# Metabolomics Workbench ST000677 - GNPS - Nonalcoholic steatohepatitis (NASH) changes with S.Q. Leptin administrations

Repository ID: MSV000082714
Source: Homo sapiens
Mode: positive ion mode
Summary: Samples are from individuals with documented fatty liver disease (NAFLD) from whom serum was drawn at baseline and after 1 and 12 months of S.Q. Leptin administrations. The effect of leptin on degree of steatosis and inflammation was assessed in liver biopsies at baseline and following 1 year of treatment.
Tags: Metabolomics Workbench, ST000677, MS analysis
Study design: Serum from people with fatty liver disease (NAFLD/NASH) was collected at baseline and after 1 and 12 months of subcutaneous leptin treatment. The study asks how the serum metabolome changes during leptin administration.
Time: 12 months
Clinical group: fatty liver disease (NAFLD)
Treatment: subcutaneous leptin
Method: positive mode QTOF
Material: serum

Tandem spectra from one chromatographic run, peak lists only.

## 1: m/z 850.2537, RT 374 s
850.2493 ... 100%
355.0687 ... 30%
371.1009 ... 19%
445.1207 ... 14%
429.0923 ... 12%
815.2114 ... 11%
341.0172 ... 8%
281.0482 ... 7%
184.0740 ... 5%
732.5385 ... 4%
297.0783 ... 3%
519.1514 ... 3%
266.9987 ... 3%
223.0606 ... 2%

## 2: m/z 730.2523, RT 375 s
184.0731 ... 100%
185.0774 ... 9%
125.0013 ... 4%
712.5883 ... 4%
727.5756 ... 4%

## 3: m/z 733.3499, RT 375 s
184.0732 ... 100%
185.0762 ... 30%
731.2123 ... 8%
125.0001 ... 5%

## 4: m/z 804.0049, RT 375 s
782.5681 ... 100%
621.4813 ... 88%
783.5684 ... 88%
745.4795 ... 87%
184.0723 ... 76%
784.5733 ... 36%
185.0782 ... 12%
599.5121 ... 7%
623.4890 ... 6%
146.9832 ... 4%
745.5366 ... 4%
599.4929 ... 4%
125.0021 ... 3%
802.0186 ... 3%

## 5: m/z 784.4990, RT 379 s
184.0732 ... 100%
185.0763 ... 45%
186.0776 ... 19%
782.0726 ... 9%
125.0002 ... 4%

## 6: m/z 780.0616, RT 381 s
759.5727 ... 100%
721.4781 ... 96%
758.5657 ... 67%
184.0725 ... 63%
597.4846 ... 62%
760.5751 ... 45%
575.4998 ... 14%
146.9816 ... 7%
185.0760 ... 7%
780.0529 ... 6%

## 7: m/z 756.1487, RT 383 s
184.0722 ... 100%
185.0765 ... 4%
732.5553 ... 3%

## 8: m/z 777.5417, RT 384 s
777.5388 ... 100%
502.3300 ... 12%
478.3277 ... 9%
649.4180 ... 3%
758.5689 ... 3%
575.5167 ... 3%
575.4935 ... 2%
184.0744 ... 2%
737.4380 ... 2%
664.2756 ... 2%
605.5386 ... 1%
579.5465 ... 1%
605.5615 ... 1%
637.4308 ... 1%

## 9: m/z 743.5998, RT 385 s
743.5946 ... 100%
602.5092 ... 40%
184.0719 ... 27%
601.5093 ... 10%
600.5067 ... 9%
314.2776 ... 2%
315.2806 ... 2%

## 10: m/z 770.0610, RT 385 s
758.5634 ... 100%
759.5693 ... 74%
184.0714 ... 45%
580.5381 ... 25%
770.0590 ... 19%
721.4740 ... 12%
597.4832 ... 11%
722.4811 ... 9%
598.4912 ... 6%
581.5425 ... 4%
575.5033 ... 4%
502.3260 ... 3%

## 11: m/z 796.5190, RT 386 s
580.5346 ... 100%
184.0723 ... 55%
779.5602 ... 16%
579.5309 ... 16%
737.4467 ... 13%
607.5542 ... 5%

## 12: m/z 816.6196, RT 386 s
758.5674 ... 100%
816.6142 ... 28%
184.0725 ... 12%

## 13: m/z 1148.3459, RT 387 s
780.5483 ... 100%
758.5662 ... 80%
759.5665 ... 8%
184.0720 ... 7%
781.5459 ... 6%
597.4937 ... 5%
721.4832 ... 5%
781.5750 ... 3%

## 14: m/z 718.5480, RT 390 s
718.5504 ... 100%
577.5089 ... 85%
184.0731 ... 17%
576.5040 ... 16%
575.5021 ... 9%
185.0767 ... 3%

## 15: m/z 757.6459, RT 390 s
184.0726 ... 100%
185.0763 ... 12%
756.1262 ... 3%

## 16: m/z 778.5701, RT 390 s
778.5641 ... 100%
579.5333 ... 28%
637.5190 ... 25%
184.0721 ... 9%

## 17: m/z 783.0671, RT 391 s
184.0731 ... 100%
780.5494 ... 7%
758.5715 ... 5%
781.5527 ... 5%
759.5718 ... 4%
185.0762 ... 4%
124.9998 ... 3%
783.0658 ... 3%

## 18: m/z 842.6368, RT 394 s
784.5834 ... 100%
842.6346 ... 22%
184.0728 ... 10%

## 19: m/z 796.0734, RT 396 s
784.5763 ... 100%
184.0725 ... 90%
785.5836 ... 80%
796.0698 ... 14%
747.4951 ... 13%
623.5012 ... 11%
748.4993 ... 8%
624.5061 ... 8%
601.5125 ... 3%

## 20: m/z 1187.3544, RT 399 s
1187.3477 ... 100%
806.5607 ... 89%
784.5801 ... 67%
807.5676 ... 7%
780.5608 ... 7%
747.4868 ... 7%
184.0738 ... 5%
785.5886 ... 5%
830.5782 ... 4%
623.4962 ... 4%
832.5653 ... 3%
808.5498 ... 3%
772.6005 ... 3%
786.6075 ... 3%

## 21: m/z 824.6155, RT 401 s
824.6058 ... 100%
766.5690 ... 60%
184.0730 ... 13%

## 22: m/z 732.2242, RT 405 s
184.0731 ... 100%
590.5220 ... 5%
185.0777 ... 4%

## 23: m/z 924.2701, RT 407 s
924.2700 ... 100%
355.0688 ... 27%
371.0974 ... 23%
429.0882 ... 22%
445.1189 ... 17%
889.2258 ... 10%
341.0171 ... 9%
281.0479 ... 6%
889.2518 ... 5%
889.1948 ... 4%
519.1317 ... 3%
503.1023 ... 3%
267.0038 ... 3%
297.0774 ... 2%

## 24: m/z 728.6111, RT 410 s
587.5264 ... 100%
710.5918 ... 97%
548.5400 ... 43%
264.2694 ... 28%
586.5259 ... 19%
585.5241 ... 11%
530.5292 ... 8%
566.5571 ... 7%
338.2752 ... 7%
236.2357 ... 5%
518.5340 ... 5%
337.2704 ... 4%
532.5371 ... 4%
339.2843 ... 4%

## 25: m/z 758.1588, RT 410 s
184.0726 ... 100%

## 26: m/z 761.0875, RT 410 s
184.0725 ... 100%
124.9997 ... 11%
758.1586 ... 6%
86.0976 ... 5%
185.0744 ... 5%
496.3392 ... 3%

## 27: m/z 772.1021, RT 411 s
760.5836 ... 100%
761.5845 ... 95%
184.0727 ... 77%
723.4901 ... 13%
724.4931 ... 12%
599.4962 ... 10%
185.0766 ... 7%
600.5035 ... 6%
504.3494 ... 3%

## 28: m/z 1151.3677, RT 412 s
782.5647 ... 100%
760.5801 ... 78%
1151.3566 ... 33%
723.4898 ... 6%
184.0732 ... 5%
761.5876 ... 5%
783.5615 ... 5%

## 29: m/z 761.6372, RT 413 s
184.0729 ... 100%
185.0753 ... 41%
759.1606 ... 21%
125.0001 ... 9%
184.9618 ... 6%
497.3406 ... 5%
86.0978 ... 4%
496.3367 ... 4%

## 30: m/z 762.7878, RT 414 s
184.0730 ... 100%
185.0759 ... 53%
186.0776 ... 27%
760.1597 ... 12%
125.0002 ... 5%

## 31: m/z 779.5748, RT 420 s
779.5811 ... 100%
638.5552 ... 62%
184.0726 ... 5%
184.0830 ... 3%
220.1859 ... 3%
390.2956 ... 3%
389.2978 ... 2%
637.5747 ... 2%

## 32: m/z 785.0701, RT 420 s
184.0728 ... 100%
185.0761 ... 6%
782.5603 ... 4%
760.5903 ... 4%
125.0004 ... 3%

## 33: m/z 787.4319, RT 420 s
184.0723 ... 100%
185.0749 ... 29%
785.0924 ... 15%
124.9996 ... 9%
184.9611 ... 4%
525.3699 ... 4%
86.0977 ... 4%
524.3688 ... 3%

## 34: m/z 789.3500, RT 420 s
184.0730 ... 100%
185.0757 ... 37%
186.0773 ... 23%
787.0930 ... 5%
125.0000 ... 3%

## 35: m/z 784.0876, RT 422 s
184.0732 ... 100%
185.0759 ... 5%

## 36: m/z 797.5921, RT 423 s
184.0730 ... 100%
786.5986 ... 90%
185.0759 ... 12%
749.5080 ... 12%
625.5150 ... 8%
787.6037 ... 7%
656.5594 ... 5%
795.0828 ... 4%

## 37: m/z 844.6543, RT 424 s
786.5983 ... 100%
844.6487 ... 24%
184.0730 ... 10%

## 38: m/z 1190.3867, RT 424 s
808.5818 ... 100%
786.5991 ... 77%
1190.3723 ... 49%
749.5040 ... 9%
787.6033 ... 9%
809.5834 ... 7%
184.0734 ... 6%
625.5144 ... 3%

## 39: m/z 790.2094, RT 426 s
184.0723 ... 100%
185.0754 ... 40%
186.0767 ... 30%
786.5969 ... 7%
787.5987 ... 6%
124.9994 ... 4%
187.0803 ... 4%
788.6152 ... 4%

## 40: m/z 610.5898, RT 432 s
610.5813 ... 100%
575.4934 ... 90%
338.2756 ... 21%
312.2590 ... 20%
593.5009 ... 16%
339.2783 ... 15%
311.2581 ... 13%
313.2641 ... 12%
59.0623 ... 11%
337.2737 ... 11%
574.4882 ... 4%

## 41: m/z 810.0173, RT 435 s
184.0726 ... 100%
626.5273 ... 9%
750.5101 ... 6%

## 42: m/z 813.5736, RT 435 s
184.0726 ... 100%
185.0752 ... 39%
811.0274 ... 21%
124.9997 ... 8%
525.3735 ... 5%
524.3693 ... 4%

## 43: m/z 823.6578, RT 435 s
184.0730 ... 100%
812.6163 ... 91%
185.0760 ... 13%
813.6295 ... 12%
775.5267 ... 12%
651.5188 ... 4%

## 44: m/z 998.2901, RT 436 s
998.2831 ... 100%
371.1004 ... 18%
355.0681 ... 16%
429.0858 ... 12%
445.1214 ... 11%
503.1076 ... 7%
963.2497 ... 7%
341.0191 ... 5%
281.0501 ... 4%
963.2861 ... 2%
947.2175 ... 2%
519.1390 ... 2%
981.5740 ... 2%
221.0892 ... 2%

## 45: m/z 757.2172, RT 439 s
184.0731 ... 100%
615.5596 ... 26%
574.4841 ... 12%
365.2870 ... 7%
364.2627 ... 7%
185.0786 ... 7%
345.1993 ... 7%
453.7640 ... 6%
394.2947 ... 4%
146.9824 ... 3%

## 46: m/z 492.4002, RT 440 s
102.1287 ... 100%
391.2774 ... 14%
149.0275 ... 13%
101.1168 ... 5%

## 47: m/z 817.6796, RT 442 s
817.6694 ... 100%
759.6277 ... 20%
184.0727 ... 16%
759.5656 ... 7%
758.5051 ... 2%
465.3427 ... 1%
799.6641 ... 1%
185.0754 ... 1%
758.6019 ... 1%
800.5400 ... 1%
758.5486 ... 1%
186.0772 ... 1%
815.0374 ... 1%

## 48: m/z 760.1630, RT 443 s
184.0726 ... 100%
185.0755 ... 3%

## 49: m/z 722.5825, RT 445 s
581.5397 ... 100%
580.5341 ... 18%
579.5312 ... 10%

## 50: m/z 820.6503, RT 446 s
762.5999 ... 100%
184.0724 ... 31%
761.5438 ... 3%

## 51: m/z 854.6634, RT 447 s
796.6198 ... 100%
854.6685 ... 29%
184.0727 ... 11%

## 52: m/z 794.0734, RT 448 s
184.0720 ... 100%
735.5334 ... 20%
186.0779 ... 18%
185.0769 ... 17%
653.5316 ... 13%
734.5049 ... 11%
187.0778 ... 10%
735.5610 ... 8%
86.0985 ... 7%
652.5276 ... 7%
776.6218 ... 7%
653.5624 ... 6%
653.5864 ... 5%
605.5615 ... 4%

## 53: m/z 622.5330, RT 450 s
587.5012 ... 100%
622.5378 ... 72%
337.2723 ... 36%
325.2710 ... 34%
605.5087 ... 22%
339.2882 ... 7%
327.2869 ... 5%
263.2344 ... 4%
323.2578 ... 4%
311.2562 ... 3%

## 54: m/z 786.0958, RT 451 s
184.0728 ... 100%
767.6387 ... 3%

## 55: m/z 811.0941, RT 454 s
184.0728 ... 100%
751.5186 ... 63%
627.5294 ... 42%
605.5487 ... 14%
811.0980 ... 9%
752.5238 ... 8%
628.5335 ... 6%
146.9814 ... 6%
788.6213 ... 4%
789.6213 ... 4%
793.6417 ... 3%
809.0541 ... 3%

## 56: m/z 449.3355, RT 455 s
449.3353 ... 100%
59.0630 ... 69%
419.3028 ... 12%
410.3109 ... 8%
419.3285 ... 6%
162.9470 ... 3%

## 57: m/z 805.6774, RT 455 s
805.6730 ... 100%
184.0718 ... 19%
746.4801 ... 2%
143.1527 ... 2%
799.6468 ... 1%
622.4812 ... 1%
749.5253 ... 1%
788.6060 ... 1%
746.5964 ... 1%
747.5917 ... 1%
746.5693 ... 1%
664.5546 ... 1%
800.6620 ... 1%
622.6146 ... 1%

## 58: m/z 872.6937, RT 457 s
814.6298 ... 100%
184.0723 ... 11%

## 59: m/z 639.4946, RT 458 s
639.4923 ... 100%
622.3188 ... 4%
283.2551 ... 2%
311.2886 ... 2%
340.2838 ... 2%
566.2455 ... 1%
615.5018 ... 1%
604.5347 ... 1%
338.2800 ... 1%
622.5239 ... 1%
622.2952 ... 1%
622.3505 ... 1%
312.3075 ... 1%
510.2025 ... 1%

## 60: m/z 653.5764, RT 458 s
653.5701 ... 100%
59.0637 ... 16%
593.5270 ... 11%
312.2651 ... 8%
636.6052 ... 5%
575.5029 ... 5%
340.2844 ... 4%
313.2860 ... 4%
60.0673 ... 3%
60.0821 ... 3%
59.0758 ... 3%

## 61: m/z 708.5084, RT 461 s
708.5046 ... 100%
663.4504 ... 53%
607.3868 ... 23%
495.2626 ... 14%
551.3248 ... 14%
439.1982 ... 3%
667.2286 ... 2%
706.2733 ... 2%

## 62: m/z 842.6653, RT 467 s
842.6548 ... 100%
786.5920 ... 29%
784.5784 ... 20%
184.0731 ... 12%
784.6213 ... 2%
185.0738 ... 1%

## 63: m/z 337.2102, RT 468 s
59.0623 ... 100%
337.2101 ... 46%
279.0914 ... 6%

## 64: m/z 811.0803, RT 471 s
751.5764 ... 100%
627.5858 ... 61%
184.0722 ... 12%
750.5729 ... 10%
626.5859 ... 9%
752.5793 ... 3%

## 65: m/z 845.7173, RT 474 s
787.6660 ... 100%
845.7144 ... 25%
184.0729 ... 15%
787.5848 ... 3%

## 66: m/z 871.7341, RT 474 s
813.6828 ... 100%
871.7319 ... 23%
184.0730 ... 13%
813.6091 ... 4%
812.5651 ... 3%

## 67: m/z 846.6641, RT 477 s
788.6593 ... 100%
787.5551 ... 28%
184.0727 ... 14%
787.6668 ... 5%
663.5654 ... 4%

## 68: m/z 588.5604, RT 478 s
553.5046 ... 100%
314.2773 ... 18%
315.2772 ... 14%
313.2779 ... 12%
551.4984 ... 3%

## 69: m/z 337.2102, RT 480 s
59.0629 ... 100%
337.2113 ... 41%
279.0954 ... 5%

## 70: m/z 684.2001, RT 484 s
684.2017 ... 100%
429.0886 ... 26%
341.0175 ... 16%
355.0674 ... 11%
221.0833 ... 5%
281.0515 ... 3%
400.9839 ... 2%
207.0310 ... 2%
266.9991 ... 2%
295.1040 ... 1%
147.0651 ... 1%
475.0034 ... 1%

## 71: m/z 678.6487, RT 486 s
678.6489 ... 100%
59.0628 ... 8%
661.5045 ... 3%
602.5908 ... 3%
661.4429 ... 3%
489.3900 ... 3%
381.2954 ... 2%
661.4719 ... 1%
491.4104 ... 1%
580.5334 ... 1%
643.5517 ... 1%
643.5190 ... 1%
620.5944 ... 1%
660.6207 ... 1%

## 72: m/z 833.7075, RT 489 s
833.7029 ... 100%
184.0723 ... 14%
774.5699 ... 4%
774.5136 ... 2%
650.5237 ... 2%
650.5824 ... 2%
650.6375 ... 1%
775.6315 ... 1%
773.5063 ... 1%
775.5939 ... 1%
831.0388 ... 1%

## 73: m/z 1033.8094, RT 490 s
643.5231 ... 100%
1033.8055 ... 55%
413.2653 ... 31%
642.5802 ... 4%

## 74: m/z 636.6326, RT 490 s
636.6397 ... 100%
618.6197 ... 94%
264.2649 ... 45%
601.5119 ... 41%
618.6474 ... 30%
619.5330 ... 25%
601.5425 ... 23%
337.2746 ... 23%
339.2945 ... 22%
282.2795 ... 14%
600.5869 ... 12%
600.6177 ... 10%
59.0630 ... 10%
616.6623 ... 9%

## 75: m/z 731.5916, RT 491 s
731.5991 ... 100%
184.0733 ... 15%
393.2983 ... 1%
729.2896 ... 1%
643.5139 ... 1%
475.3163 ... 1%
713.6121 ... 1%

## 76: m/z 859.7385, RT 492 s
801.6801 ... 100%
859.7271 ... 31%
184.0722 ... 14%

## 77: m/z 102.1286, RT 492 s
60.0467 ... 100%
102.1267 ... 56%
60.0831 ... 20%

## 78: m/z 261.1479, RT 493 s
159.0291 ... 100%
98.9755 ... 98%
141.0021 ... 73%
99.9814 ... 44%
201.0630 ... 38%
175.1265 ... 35%
139.9975 ... 21%
201.0970 ... 12%

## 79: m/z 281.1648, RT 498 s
151.0276 ... 100%
150.0265 ... 80%
149.0231 ... 53%
281.1646 ... 23%
207.0908 ... 18%
206.0867 ... 8%
121.0278 ... 4%
122.0330 ... 3%

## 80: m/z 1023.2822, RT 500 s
1023.2942 ... 100%
835.6683 ... 11%
823.6654 ... 6%
633.4968 ... 6%
963.6319 ... 5%
59.0634 ... 4%
828.1698 ... 3%
810.6237 ... 3%
838.6556 ... 2%
778.6105 ... 2%
631.5760 ... 2%
631.6094 ... 2%
413.2651 ... 2%
633.5422 ... 1%

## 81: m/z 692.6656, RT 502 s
692.6650 ... 100%
414.2710 ... 23%
413.2656 ... 15%
301.1395 ... 6%
59.0627 ... 6%
302.1445 ... 6%
675.5518 ... 1%
657.5637 ... 1%
598.5935 ... 1%
657.5175 ... 1%
616.6032 ... 1%
395.3210 ... 1%

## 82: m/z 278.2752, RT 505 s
149.0233 ... 100%
158.0122 ... 27%
205.0886 ... 18%
98.9734 ... 14%
261.2290 ... 7%
121.0280 ... 4%
218.0698 ... 4%

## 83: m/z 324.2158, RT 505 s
324.2171 ... 100%
149.0215 ... 63%
279.1617 ... 47%
205.0845 ... 23%
279.1471 ... 8%
289.1751 ... 7%
69.0704 ... 3%
307.1678 ... 2%
89.0626 ... 2%

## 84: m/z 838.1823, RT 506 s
778.6068 ... 100%
654.6162 ... 67%
779.6132 ... 28%
838.1819 ... 18%
655.6140 ... 14%

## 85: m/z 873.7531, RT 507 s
815.6989 ... 100%
873.7515 ... 23%
184.0725 ... 13%

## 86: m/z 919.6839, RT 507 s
919.6815 ... 100%
837.6801 ... 80%
778.6063 ... 15%
654.6180 ... 4%

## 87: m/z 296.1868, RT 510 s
149.0229 ... 100%
279.1586 ... 25%
205.0855 ... 22%

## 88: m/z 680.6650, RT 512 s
680.6609 ... 100%
663.4525 ... 35%
575.5027 ... 35%
407.3157 ... 32%
383.3155 ... 25%
59.0627 ... 15%
607.3901 ... 9%
551.3263 ... 7%
409.3315 ... 5%
495.2666 ... 5%
604.5991 ... 5%
381.3005 ... 4%
435.3480 ... 3%
547.4725 ... 3%

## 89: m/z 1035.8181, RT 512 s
645.5930 ... 100%
644.5939 ... 42%
413.2648 ... 27%
414.2711 ... 5%

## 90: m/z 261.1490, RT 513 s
98.9735 ... 100%
201.0656 ... 61%
140.9976 ... 29%
200.0612 ... 26%
158.9961 ... 15%
159.0335 ... 15%
139.9955 ... 14%
140.0138 ... 14%
99.9783 ... 12%

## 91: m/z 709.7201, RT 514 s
709.7108 ... 100%
88.1125 ... 13%
604.5974 ... 8%
664.4613 ... 5%
59.0621 ... 3%
622.5972 ... 2%
608.4014 ... 2%
622.6218 ... 1%
632.6312 ... 1%
496.2749 ... 1%
692.6837 ... 1%
692.6410 ... 1%
411.3255 ... 1%
495.2650 ... 1%
